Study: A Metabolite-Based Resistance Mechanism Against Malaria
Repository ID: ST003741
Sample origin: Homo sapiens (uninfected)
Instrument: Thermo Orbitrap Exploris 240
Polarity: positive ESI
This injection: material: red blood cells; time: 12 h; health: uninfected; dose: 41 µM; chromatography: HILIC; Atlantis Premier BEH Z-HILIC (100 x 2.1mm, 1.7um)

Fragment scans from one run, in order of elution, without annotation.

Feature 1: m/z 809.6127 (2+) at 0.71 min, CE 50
811.526   999
173.155   922
1493.245   592
872.925   524
606.345   504
734.073   493
151.462   476

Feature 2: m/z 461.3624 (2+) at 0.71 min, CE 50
173.153   999
117.091   942
498.425   654
194.693   573

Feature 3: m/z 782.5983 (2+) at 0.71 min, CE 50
173.154   999
1231.621   514
327.276   502
501.502   443
335.446   442
216.116   426

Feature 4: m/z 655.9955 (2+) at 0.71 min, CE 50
173.154   999
228.431   868
165.991   555
360.004   543
243.360   542
169.837   535

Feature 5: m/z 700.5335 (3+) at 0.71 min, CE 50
632.361   999
228.429   980
253.365   902
153.178   880
241.667   839
1373.228   834
1465.131   805
235.796   739
236.620   693

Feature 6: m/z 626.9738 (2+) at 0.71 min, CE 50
173.153   999
157.086   836
133.086   595
1167.695   512
781.596   470
253.196   434
186.024   411

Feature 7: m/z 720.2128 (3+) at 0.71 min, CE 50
173.153   999
1082.810   899
1677.197   863
797.606   792
243.348   740

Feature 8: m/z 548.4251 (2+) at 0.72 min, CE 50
157.086   999
201.112   731
133.086   385
173.081   276
305.160   212
155.071   209
333.192   161
177.112   150
117.091   137
479.330   130
559.223   118
185.119   116
215.127   112
216.761   105
146.225   104
198.434   104
499.378   96
293.910   95

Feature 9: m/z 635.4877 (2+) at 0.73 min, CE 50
133.086   999
637.416   334
177.112   315
199.131   90
380.082   87
173.154   87
175.097   76
353.934   74
537.454   74
228.428   70

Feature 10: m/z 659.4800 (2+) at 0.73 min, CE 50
177.112   999
178.114   154
271.533   153
408.091   141
175.098   118
187.045   115
394.176   115

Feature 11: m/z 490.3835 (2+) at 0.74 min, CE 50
133.086   999
177.112   292
157.086   240
201.112   162
143.070   88
221.139   85
117.090   84
481.516   66
149.761   64
289.166   62
173.079   61
390.640   58
208.112   58
103.966   56

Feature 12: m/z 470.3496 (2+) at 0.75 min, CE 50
133.086   999
177.112   334
124.080   115
117.091   101
102.068   99
144.594   68
432.796   64
175.613   64
271.890   62
477.751   61
195.120   59
323.937   58
131.546   57

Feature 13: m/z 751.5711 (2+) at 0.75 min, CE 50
173.153   999
175.132   235
233.174   192
710.384   180
171.852   93
231.193   83
217.556   81
398.135   74

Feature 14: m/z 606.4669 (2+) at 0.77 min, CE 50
173.153   999
175.133   211
233.174   136
228.426   87
368.958   78
804.002   73
330.997   64

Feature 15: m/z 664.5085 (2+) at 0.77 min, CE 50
173.153   999
496.265   528
552.330   373
327.078   277
175.133   261
440.212   197
328.080   190
233.175   183
495.264   166
384.144   147
608.398   130
228.425   109
361.293   107
494.585   101
505.473   100
383.142   95

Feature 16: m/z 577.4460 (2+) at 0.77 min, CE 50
173.154   999
233.175   232
175.134   226
228.431   122
764.139   110
1098.981   98
370.732   92
125.993   92

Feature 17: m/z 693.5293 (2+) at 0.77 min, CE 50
173.153   999
233.175   161
175.133   139
510.982   82
177.531   74
208.607   72
250.187   67
936.263   65

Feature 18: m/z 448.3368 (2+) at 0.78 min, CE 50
133.086   999
157.086   362
177.111   177
94.846   145
99.025   145
98.250   133
262.406   128

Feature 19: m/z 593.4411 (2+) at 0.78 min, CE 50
133.086   999
177.112   258
296.748   145
133.237   145
143.911   140
123.576   133
162.338   115

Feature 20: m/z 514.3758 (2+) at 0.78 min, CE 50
133.086   999
177.112   368
119.085   178
117.091   137
714.633   98
227.766   94
131.421   93
132.885   92
295.232   86

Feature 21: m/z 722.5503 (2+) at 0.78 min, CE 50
173.154   999
175.133   297
233.174   241
337.365   138
332.904   107
167.215   95
851.564   95
600.884   95

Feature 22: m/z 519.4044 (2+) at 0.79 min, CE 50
173.154   999
117.091   771
115.112   367
119.086   308
115.076   285
228.426   233
792.178   219
182.492   214
175.132   205
216.366   205
281.057   192
808.309   179
153.519   172
336.042   171

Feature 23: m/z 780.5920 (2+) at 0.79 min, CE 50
173.154   999
175.134   198
318.558   184
245.336   183
1150.785   177

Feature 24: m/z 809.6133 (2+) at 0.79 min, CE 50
173.154   999
175.132   548
1562.558   420
233.177   374
425.492   365
197.019   314
221.697   308

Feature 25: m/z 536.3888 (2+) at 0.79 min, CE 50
133.086   999
656.111   280
426.361   246
201.111   238
415.146   218
151.301   211
159.808   198
172.858   193
120.867   186

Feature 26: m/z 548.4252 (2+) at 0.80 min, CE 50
173.154   999
117.091   760
233.175   331
228.421   283
115.112   269
133.085   259
175.133   206
358.548   190
257.442   189

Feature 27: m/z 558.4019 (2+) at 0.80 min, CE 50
133.086   999
177.113   885
193.451   456
230.809   453
145.123   432

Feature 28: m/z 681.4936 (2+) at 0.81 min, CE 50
312.329   999
888.072   932
769.149   928
151.921   918
482.183   844

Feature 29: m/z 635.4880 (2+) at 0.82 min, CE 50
173.153   999
233.174   270
992.205   189
134.224   171
346.151   152
173.726   150
287.129   149

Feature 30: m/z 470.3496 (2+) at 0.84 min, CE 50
133.086   999
376.411   222
409.710   211
145.154   210
508.829   207
615.924   192
448.129   192
109.030   177
205.832   175

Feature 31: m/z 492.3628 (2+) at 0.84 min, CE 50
133.086   999
177.112   491
193.048   370
791.233   332
867.864   311
128.636   300
157.086   285
497.983   283
135.480   261
230.523   259
355.416   252

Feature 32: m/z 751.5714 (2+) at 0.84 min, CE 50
173.154   999
710.384   627
572.806   556
597.377   452

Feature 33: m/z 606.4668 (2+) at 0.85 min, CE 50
173.153   999
174.079   350
659.703   322
392.260   289
174.459   288
140.164   287
140.529   287

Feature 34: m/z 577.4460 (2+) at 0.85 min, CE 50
173.154   999
1126.160   384
699.708   365
163.836   347

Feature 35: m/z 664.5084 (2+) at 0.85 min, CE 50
496.270   999
173.154   522
552.335   516
327.078   453
328.082   393
440.209   359
495.266   343
384.146   258
383.139   218
175.133   193
567.773   180
152.808   153
154.162   143
233.175   140
428.454   133

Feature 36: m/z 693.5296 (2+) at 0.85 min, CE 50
173.154   999
723.695   494
649.052   442
281.116   406
161.334   400
148.395   394

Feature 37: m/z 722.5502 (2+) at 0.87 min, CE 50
173.154   999
294.256   381
152.510   378
171.937   364
532.658   359
471.409   342

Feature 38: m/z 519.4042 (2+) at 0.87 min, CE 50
117.091   999
173.154   799
553.867   715
140.586   635
228.425   617
381.841   592

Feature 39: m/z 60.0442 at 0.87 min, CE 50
60.044   999
43.018   357
42.034   11

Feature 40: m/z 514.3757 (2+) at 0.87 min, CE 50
133.087   999
347.329   833
571.720   575

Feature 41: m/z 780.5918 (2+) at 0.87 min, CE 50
184.074   999
173.153   716
193.119   616

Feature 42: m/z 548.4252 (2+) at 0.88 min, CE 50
361.141   999
757.339   669
171.188   544
333.098   541
126.040   489
133.085   488

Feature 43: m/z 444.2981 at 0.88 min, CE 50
89.060   999
151.097   661
57.070   584
349.091   307
60.978   300

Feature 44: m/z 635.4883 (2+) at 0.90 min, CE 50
986.285   999
173.153   989
1005.035   958
366.235   940
301.152   932
646.755   931
169.082   894
177.900   893
244.262   858
615.813   857
259.888   830

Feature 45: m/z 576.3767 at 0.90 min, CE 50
89.060   999
354.204   427
168.806   417
351.689   405

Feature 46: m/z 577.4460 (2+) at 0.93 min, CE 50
1124.092   999
1074.707   984
221.172   809

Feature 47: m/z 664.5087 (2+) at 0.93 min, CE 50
496.271   999
327.078   982
328.081   932
440.208   753
552.334   679
184.074   675
439.200   523
384.142   423
495.264   354
383.144   338
551.330   288

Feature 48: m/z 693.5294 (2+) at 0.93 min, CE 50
173.154   999
469.381   686
1180.391   667
330.518   661
157.211   641
1244.403   638
303.171   636
560.529   635
1339.907   632
210.925   631
566.939   629
459.444   628
299.592   624
423.783   621
1044.652   618
1050.063   616
952.914   612
252.910   606
565.438   606
539.317   605
571.477   593
175.784   588

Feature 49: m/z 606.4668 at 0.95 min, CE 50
184.075   999
86.096   785
72.611   712
149.583   696
180.917   683
81.257   561

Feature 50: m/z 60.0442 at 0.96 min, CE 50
60.044   999
43.018   350
42.034   18

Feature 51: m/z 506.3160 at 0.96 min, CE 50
86.097   999
87.044   776
125.000   639
104.107   542
184.073   462
89.060   400
454.695   340
66.886   312
65.080   303
71.073   298
197.979   286

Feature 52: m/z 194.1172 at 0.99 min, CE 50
135.044   999
194.118   621
58.065   383
107.049   312
55.905   65

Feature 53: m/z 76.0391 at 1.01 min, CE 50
76.040   999
51.999   442

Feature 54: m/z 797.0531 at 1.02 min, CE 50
797.059   999
495.182   454
425.205   436

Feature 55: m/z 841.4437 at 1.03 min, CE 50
767.444   999

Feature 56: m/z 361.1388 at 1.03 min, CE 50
273.124   999
361.143   620
301.118   521
255.113   431
241.099   418
316.671   342
64.059   340
234.938   322
100.868   317
213.045   315

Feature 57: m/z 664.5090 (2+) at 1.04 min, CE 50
496.275   999
327.079   984
440.208   936
328.081   673
384.147   632
1265.877   616
254.764   605
639.696   599
228.418   592
918.429   584
247.198   494

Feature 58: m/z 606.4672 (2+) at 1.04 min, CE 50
434.213   999
520.253   979
149.303   932
395.540   922
815.953   919
1096.323   894
354.928   869
263.844   857
144.481   839
775.006   835
284.227   829
740.219   826
405.622   819
395.018   814
240.499   812
626.775   812
410.178   810
214.514   795
1168.888   790
131.422   787
430.669   786
484.375   786

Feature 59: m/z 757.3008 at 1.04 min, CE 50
445.432   999
411.898   932

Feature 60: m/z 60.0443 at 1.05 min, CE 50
60.044   999
43.018   369
42.034   22

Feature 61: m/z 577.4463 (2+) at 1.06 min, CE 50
607.162   999
244.718   988
972.936   960
451.395   932
866.310   907
279.325   895

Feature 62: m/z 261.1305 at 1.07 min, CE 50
64.010   999
75.096   959
80.040   905

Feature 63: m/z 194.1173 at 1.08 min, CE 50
135.044   999
194.117   569
58.065   230
107.049   177
